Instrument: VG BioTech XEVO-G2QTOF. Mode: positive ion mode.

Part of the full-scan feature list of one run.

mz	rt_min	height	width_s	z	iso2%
158.003	6.10	5.2e2	1	-	-
113.018	6.11	3.9e2	1	-	-
184.986	6.12	6.7e2	7	-	-
90.510	6.13	5.0e2	0	-	-
98.512	6.13	3.6e2	2	-	-
130.006	6.13	3.5e2	2	-	-
159.965	6.14	4.3e2	1	-	-
139.988	6.14	5.7e2	2	-	-
109.023	6.15	3.4e2	0	-	-
156.967	6.15	3.6e2	2	-	-
184.983	6.15	5.2e2	1	-	-
186.979	6.15	3.4e2	1	-	-
171.149	6.15	3.8e2	3	-	-
112.519	6.16	3.5e2	1	-	-
184.989	6.16	5.3e2	1	-	-
159.962	6.16	4.4e2	1	-	-
111.522	6.16	5.7e2	5	-	-
169.978	6.17	7.8e2	6	-	-
90.506	6.17	5.5e2	1	-	-
141.982	6.18	4.0e2	1	-	-
199.989	6.19	6.3e2	2	-	-
98.513	6.19	5.4e2	0	-	-
184.988	6.19	6.1e2	1	-	-
186.981	6.20	3.7e2	1	-	-
159.965	6.20	4.1e2	2	-	-
154.989	6.22	3.5e2	1	-	-
171.150	6.22	3.4e2	1	-	-
90.507	6.24	5.9e2	5	-	-
96.962	6.24	4.3e2	2	-	-
110.522	6.26	3.9e2	2	-	-
159.965	6.27	4.4e2	3	-	-
171.149	6.27	4.0e2	2	-	-
226.182	6.27	8.1e2	2	-	-
169.978	6.28	8.0e2	7	-	-
156.968	6.28	5.1e2	1	-	-
141.984	6.28	3.6e2	7	-	-
226.180	6.28	6.5e2	2	-	-
113.964	6.29	6.6e2	5	-	-
171.994	6.29	6.9e2	4	-	-
89.507	6.29	8.0e2	1	-	-
199.989	6.31	6.9e2	2	-	-
98.513	6.31	4.0e2	3	-	-
186.982	6.31	4.0e2	2	-	-
171.148	6.32	4.0e2	1	-	-
110.522	6.32	5.3e2	1	-	-
102.128	6.32	3.7e2	1	-	-
113.018	6.33	3.9e2	3	-	-
186.980	6.33	4.5e2	1	-	-
199.988	6.34	6.4e2	4	-	-
159.962	6.34	3.6e2	0	-	-
111.522	6.35	6.6e2	1	-	-
90.507	6.35	6.4e2	1	-	-
159.965	6.36	5.1e2	1	-	-
98.513	6.36	4.2e2	0	-	-
102.128	6.36	3.7e2	1	-	-
112.522	6.37	3.8e2	1	-	-
137.989	6.38	6.0e2	2	-	-
199.987	6.38	6.6e2	1	-	-
112.519	6.38	3.9e2	1	-	-
128.953	6.39	6.4e2	1	-	-
156.969	6.39	3.4e2	2	-	-
159.963	6.39	4.2e2	2	-	-
171.150	6.40	5.0e2	2	-	-
199.991	6.40	5.2e2	1	-	-
186.982	6.41	3.4e2	1	-	-
110.522	6.41	4.6e2	0	-	-
186.979	6.42	3.7e2	0	-	-
199.988	6.43	6.2e2	2	-	-
112.521	6.43	4.5e2	1	-	-
91.504	6.43	4.0e2	2	-	-
137.990	6.43	4.4e2	1	-	-
184.984	6.43	4.8e2	1	-	-
102.130	6.43	3.9e2	0	-	-
137.988	6.44	5.8e2	2	-	-
90.508	6.44	5.7e2	1	-	-
111.986	6.46	4.6e2	0	-	-
156.967	6.46	3.7e2	1	-	-
141.984	6.46	3.5e2	2	-	-
141.957	6.47	5.8e2	1	-	-
96.962	6.47	4.2e2	1	-	-
112.520	6.48	3.4e2	1	-	-
98.513	6.48	3.4e2	6	-	-
102.129	6.48	3.4e2	1	-	-
199.990	6.49	5.9e2	1	-	-
436.231	6.49	4.7e2	1	-	-
171.994	6.50	6.4e2	2	-	-
110.522	6.50	3.7e2	2	-	-
436.229	6.51	7.2e2	1	-	-
171.991	6.51	5.0e2	1	-	-
90.511	6.52	3.8e2	1	-	-
199.985	6.52	6.3e2	1	-	-
156.965	6.53	4.1e2	1	-	-
91.505	6.53	3.6e2	1	-	-
241.883	6.53	3.9e2	1	-	-
90.505	6.53	8.3e2	2	-	-
113.017	6.54	5.1e2	2	-	-
102.129	6.54	3.6e2	1	-	-
158.004	6.54	5.4e2	1	-	-
96.962	6.54	4.7e2	1	-	-
171.152	6.54	4.5e2	1	-	-
91.505	6.54	4.2e2	1	-	-
111.522	6.55	8.1e2	5	-	-
112.520	6.55	4.6e2	0	-	-
141.983	6.55	3.7e2	1	-	-
137.988	6.57	5.9e2	6	-	-
156.967	6.58	4.6e2	4	-	-
159.963	6.58	4.3e2	1	-	-
110.523	6.59	5.4e2	1	-	-
199.989	6.59	7.0e2	5	-	-
116.072	6.59	6.6e2	2	-	-
661.254	6.59	3.9e2	1	-	-
98.513	6.59	4.0e2	3	-	-
139.988	6.60	6.8e2	17	-	-
112.518	6.60	3.9e2	1	-	-
111.521	6.60	6.7e2	3	-	-
89.509	6.61	5.6e2	1	-	-
143.961	6.62	3.4e2	1	-	-
111.523	6.63	6.7e2	1	-	-
171.151	6.63	3.9e2	1	-	-
112.520	6.63	3.8e2	1	-	-
111.521	6.64	5.5e2	2	-	-
241.885	6.65	3.5e2	1	-	-
227.127	6.65	7.9e2	3	-	-
113.016	6.65	4.2e2	1	-	-
110.522	6.67	5.4e2	1	-	-
199.989	6.67	6.7e2	3	-	-
186.984	6.68	3.4e2	3	-	-
96.962	6.69	4.2e2	1	-	-
140.995	6.69	3.6e2	1	-	-
141.984	6.71	4.6e2	1	-	-
90.508	6.72	6.5e2	1	-	-
110.522	6.72	4.5e2	1	-	-
113.015	6.72	4.7e2	1	-	-
171.150	6.72	3.8e2	5	-	-
111.522	6.73	6.9e2	5	-	-
98.514	6.73	3.7e2	1	-	-
137.988	6.74	4.1e2	4	-	-
159.964	6.74	4.8e2	5	-	-
113.017	6.75	5.0e2	1	-	-
112.520	6.75	4.5e2	3	-	-
140.996	6.76	3.7e2	3	-	-
111.985	6.78	3.7e2	2	-	-
156.967	6.79	5.0e2	3	-	-
184.979	6.79	4.3e2	2	-	-
159.965	6.79	3.6e2	1	-	-
171.147	6.80	3.8e2	3	-	-
171.151	6.80	3.5e2	4	-	-
184.986	6.81	8.3e2	11	-	-
199.988	6.81	5.6e2	3	-	-
98.514	6.81	4.9e2	1	-	-
113.017	6.81	4.3e2	1	-	-
159.962	6.81	4.3e2	1	-	-
91.504	6.81	3.8e2	1	-	-
199.989	6.84	5.3e2	2	-	-
241.886	6.84	3.8e2	3	-	-
113.017	6.84	5.9e2	0	-	-
98.513	6.84	3.9e2	5	-	-
130.009	6.85	3.6e2	1	-	-
91.504	6.85	5.0e2	2	-	-
139.989	6.85	6.1e2	8	-	-
141.986	6.86	3.8e2	1	-	-
182.963	6.86	3.5e2	1	-	-
137.989	6.87	4.3e2	4	-	-
110.522	6.87	4.3e2	2	-	-
96.963	6.87	3.6e2	2	-	-
158.005	6.87	4.6e2	3	-	-
112.520	6.88	4.9e2	2	-	-
141.984	6.89	4.3e2	1	-	-
241.887	6.89	3.9e2	1	-	-
111.522	6.91	8.1e2	1	-	-
186.982	6.91	4.9e2	2	-	-
141.985	6.91	3.4e2	2	-	-
116.072	6.92	6.7e2	7	-	-
154.992	6.92	6.0e2	4	-	-
112.519	6.92	3.4e2	2	-	-
112.521	6.92	4.6e2	2	-	-
158.003	6.94	5.2e2	2	-	-
114.017	6.94	3.7e2	1	-	-
156.966	6.94	3.9e2	3	-	-
96.962	6.94	4.5e2	3	-	-
137.989	6.95	5.6e2	5	-	-
199.989	6.95	5.0e2	5	-	-
102.129	6.95	3.5e2	3	-	-
228.196	6.96	3.7e2	2	-	-
675.270	6.96	5.2e2	3	-	-
91.505	6.96	4.2e2	2	-	-
110.521	6.96	4.6e2	2	-	-
174.959	6.97	3.4e2	1	-	-
241.887	6.97	3.8e2	1	-	-
186.985	6.98	4.1e2	2	-	-
156.969	6.99	3.4e2	1	-	-
156.967	6.99	4.9e2	0	-	-
140.997	6.99	3.6e2	2	-	-
230.247	7.00	4.0e2	1	-	-
201.976	7.00	3.9e2	2	-	-
90.500	7.00	3.5e2	1	-	-
141.962	7.00	6.5e2	1	-	-
113.963	7.00	5.6e2	1	-	-
141.983	7.01	4.5e2	1	-	-
112.520	7.01	4.1e2	3	-	-
